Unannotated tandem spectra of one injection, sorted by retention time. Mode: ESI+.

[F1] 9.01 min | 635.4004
>33%: 116.068, 221.164, 232.129, 246.147, 271.165, 316.249, 342.240, 359.229, 370.231, 371.232, 384.250, 426.788, 433.720, 437.190, 453.346, 483.317, 497.324, 626.903.

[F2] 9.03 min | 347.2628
>33%: 100.111, 227.176. 8-33%: 101.113, 114.090, 142.086, 150.130, 156.100, 157.138, 210.148, 290.725, 326.244, 340.259. <8%: 128.106, 185.164, 196.133, 211.151, 213.161, 291.229.

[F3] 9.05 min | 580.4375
>33%: 119.085, 210.150, 224.164, 326.244, 340.260, 437.193, 453.344, 580.442. 8-33%: 100.111, 129.102, 142.084, 196.131, 199.182, 213.160, 227.174, 257.194, 327.244, 341.263.

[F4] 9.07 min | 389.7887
>33%: 142.086, 220.168, 276.709, 277.211, 326.243, 333.252. 8-33%: 114.090, 136.973, 185.165, 196.134, 213.160, 255.170, 327.249, 328.248, 333.755, 340.257, 389.793. <8%: 334.254.

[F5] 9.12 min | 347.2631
>33%: 100.111, 227.174, 283.718. 8-33%: 101.114, 107.048, 114.090, 128.106, 142.087, 150.130, 210.148, 213.160, 220.168, 306.148, 326.245, 327.245, 328.660, 337.664, 340.259.

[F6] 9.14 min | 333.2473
>33%: 107.049, 114.090, 213.158, 220.166, 290.174, 291.170, 313.679, 321.689, 322.685, 326.244, 330.698, 331.197. 8-33%: 150.127, 171.151, 270.129, 276.711, 312.683, 331.695.

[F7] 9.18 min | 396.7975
>33%: 100.111, 142.086, 196.133, 213.161, 220.166, 227.175, 235.180, 276.710, 277.213, 283.718, 284.218, 320.672, 326.243, 329.677, 330.179, 338.682, 340.260, 359.680.

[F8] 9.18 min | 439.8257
>33%: 437.193. 8-33%: 142.086, 437.323, 438.196. <8%: 100.111, 114.090, 120.080, 154.086, 196.134, 213.158, 220.168, 227.178, 276.709, 303.121, 326.245, 327.245, 369.173, 392.173.

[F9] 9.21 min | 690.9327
>33%: 201.124, 267.170, 343.197, 384.249, 497.333. 8-33%: 143.117, 268.173, 285.181, 344.201, 356.254, 385.252, 456.282, 498.337, 569.364, 584.371, 610.416, 670.411, 690.939.

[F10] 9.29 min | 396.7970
>33%: 100.111, 114.091, 142.085, 220.167, 227.175, 283.718, 326.244, 340.260. 8-33%: 120.080, 156.101, 196.133, 213.158, 276.710, 277.211, 284.218, 327.245, 340.761, 396.801.

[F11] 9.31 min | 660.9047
>33%: 129.101, 253.154, 342.238, 356.217, 370.234, 469.303. 8-33%: 200.128, 214.143, 239.139, 271.165, 328.224, 329.182, 371.235, 470.303, 554.342, 561.350, 561.852, 660.908.

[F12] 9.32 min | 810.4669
>33%: 425.275. 8-33%: 120.080, 211.144, 239.138, 308.197, 328.223, 386.206, 407.265, 426.278, 810.471. <8%: 172.113, 183.149, 245.127, 280.203, 358.212, 637.369, 655.382, 782.476.

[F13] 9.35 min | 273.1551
>33%: 150.054, 230.103, 231.112. 8-33%: 95.057, 97.073, 104.049, 118.998, 127.056, 129.099, 130.029, 136.065, 146.001, 154.124, 186.113, 197.130, 199.087, 212.237, 229.095.

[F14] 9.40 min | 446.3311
>33%: 142.086, 162.091, 326.245, 368.149, 377.157, 377.659, 378.159, 442.212, 442.709. 8-33%: 114.090, 120.080, 283.715, 340.259, 378.658, 387.164, 392.674, 443.702, 446.334.

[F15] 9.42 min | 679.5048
>33%: 142.086, 210.149, 326.245, 340.258, 439.323, 679.499. 8-33%: 185.162, 187.106, 197.135, 213.161, 267.168, 273.121, 286.180, 308.196, 335.349, 425.275, 553.416, 566.417.

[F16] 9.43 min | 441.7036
>33%: 441.707. 8-33%: 369.170, 392.174. <8%: 120.081, 162.092, 276.711, 326.133, 326.243, 335.135, 336.134, 360.161, 369.672, 370.171, 383.168, 392.674, 393.176, 432.702, 435.214.

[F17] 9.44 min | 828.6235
>33%: 159.090, 340.259, 411.260. 8-33%: 120.080, 172.112, 193.096, 213.161, 245.184, 273.122, 294.181, 326.245, 388.165, 393.250, 412.265, 445.298, 453.345, 467.357, 489.208.

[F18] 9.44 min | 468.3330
>33%: 100.111, 162.092, 227.174, 290.724, 291.226, 340.258, 347.263, 347.769, 354.274, 403.810, 404.310, 420.716, 433.714, 434.713, 435.213, 441.709, 453.344. 8-33%: 326.242.

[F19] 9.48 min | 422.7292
>33%: 120.080, 162.091. 8-33%: 121.083, 190.086, 273.123, 328.222. <8%: 163.095, 183.149, 195.113, 211.143, 231.112, 231.170, 245.128, 274.128, 291.133, 308.197, 392.197, 420.190.

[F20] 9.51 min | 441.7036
>33%: 441.707. 8-33%: 369.170, 392.173, 392.674. <8%: 120.079, 297.242, 326.132, 335.141, 336.133, 360.167, 360.667, 369.673, 378.174, 383.170, 393.179, 393.678, 432.702, 434.713.

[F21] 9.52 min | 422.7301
>33%: 120.080. 8-33%: 100.111, 121.083, 162.091, 273.123. <8%: 126.091, 172.111, 183.149, 190.086, 211.144, 231.112, 231.170, 274.126, 285.242, 302.188, 328.224, 392.197, 420.191.

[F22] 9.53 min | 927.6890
>33%: 100.111, 340.259, 453.343. 8-33%: 196.133, 210.149, 213.159, 227.175, 326.244, 341.263, 354.275, 454.346, 467.359, 566.427, 580.442. <8%: 142.086, 439.328, 567.430, 693.524.

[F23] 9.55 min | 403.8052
>33%: 100.111, 114.090, 142.085, 227.176, 283.718, 326.244, 340.260, 347.267, 347.768, 403.810. 8-33%: 156.101, 213.162, 220.166, 284.219, 290.725, 340.764, 341.262, 354.274.

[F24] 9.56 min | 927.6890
>33%: 326.244, 340.259, 453.343. 8-33%: 100.111, 196.133, 210.149, 213.159, 327.246, 341.262, 354.274, 439.327, 454.346, 566.427, 567.430, 693.525. <8%: 227.176, 440.331, 467.358.

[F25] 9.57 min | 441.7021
>33%: 369.170, 392.174, 441.708. 8-33%: 100.110, 114.089, 120.080, 162.091, 173.129, 220.164, 326.133, 336.132, 360.167, 369.671, 392.673, 393.184, 438.196. <8%: 313.130, 410.333.

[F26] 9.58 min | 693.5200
>33%: 342.238, 689.900, 690.401, 690.902. 8-33%: 187.106, 196.133, 210.148, 224.164, 229.154, 326.243, 340.260, 453.339, 455.321, 691.403, 693.523. <8%: 102.091, 213.159, 456.327.

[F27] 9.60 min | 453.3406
>33%: 95.084, 100.111, 114.090, 120.080, 142.085, 156.103, 196.133, 206.143, 213.160, 220.169, 273.086, 326.244, 340.254, 368.146, 377.155, 377.668, 387.165, 398.702.

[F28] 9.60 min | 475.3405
>33%: 100.111. 8-33%: 156.100, 185.164, 199.183, 213.159, 227.179, 257.162, 271.176, 294.707, 326.242, 340.259, 347.269, 354.274, 392.173, 433.711, 435.222, 441.704, 475.347.

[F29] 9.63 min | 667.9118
>33%: 253.155, 267.170, 285.181, 370.233, 384.249, 483.317, 561.351. 8-33%: 129.102, 186.149, 196.133, 214.143, 329.182, 342.238, 356.255, 371.237, 484.321, 561.852, 667.918.

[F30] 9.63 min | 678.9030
>33%: 370.234, 384.249, 483.317, 572.339, 678.907. 8-33%: 129.101, 186.149, 196.133, 214.144, 253.154, 267.170, 271.165, 285.181, 326.244, 342.239, 385.251, 484.320, 572.842.

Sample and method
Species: Photorhabdus or Xenorhabdus
MS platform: impact
Preparation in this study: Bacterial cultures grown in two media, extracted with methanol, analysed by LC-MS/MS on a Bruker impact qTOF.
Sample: method: Bruker impact qTOF LC-MS/MS; material: bacterial culture extract; extract: methanol
Project: PhotoXeno Thai screen
